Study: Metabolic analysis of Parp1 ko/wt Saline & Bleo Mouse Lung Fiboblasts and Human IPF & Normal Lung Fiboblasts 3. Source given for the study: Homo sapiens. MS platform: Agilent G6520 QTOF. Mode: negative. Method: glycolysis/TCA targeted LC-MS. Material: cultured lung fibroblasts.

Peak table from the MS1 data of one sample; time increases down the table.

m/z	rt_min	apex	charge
230.973	19.27	8.0e2	-
310.965	19.29	1.6e3	-
376.838	19.29	1.0e3	-
194.949	19.29	8.0e2	-
273.002	19.30	1.8e3	-
1005.970	19.30	8.5e2	-
223.020	19.30	7.9e2	-
222.941	19.32	9.4e2	-
129.019	19.34	3.9e3	-
616.980	19.34	3.2e3	1
308.893	19.34	9.1e2	-
85.029	19.35	1.4e3	-
369.589	19.35	1.2e3	2
227.201	19.35	9.5e2	-
194.949	19.35	9.4e2	-
638.964	19.35	9.3e2	-
740.184	19.35	8.4e2	-
996.275	19.35	8.2e2	-
654.936	19.37	2.5e3	1
402.993	19.37	1.9e3	-
184.985	19.37	1.1e3	-
730.865	19.37	8.7e2	-
230.973	19.37	8.1e2	-
692.903	19.39	8.0e2	-
487.282	19.40	1.4e3	-
171.137	19.40	8.4e2	-
304.777	19.42	8.1e2	-
270.932	19.44	1.5e3	-
270.865	19.45	1.1e3	-
261.059	19.45	9.5e2	-
294.821	19.47	8.1e2	-
281.247	19.50	1.2e3	-
152.937	19.50	8.4e2	-
176.043	19.50	8.0e2	-
959.997	19.52	2.3e3	-
299.004	19.52	8.1e2	-
192.956	19.54	3.6e3	-
94.980	19.54	2.1e3	-
116.968	19.54	1.4e3	-
347.041	19.55	9.7e2	-
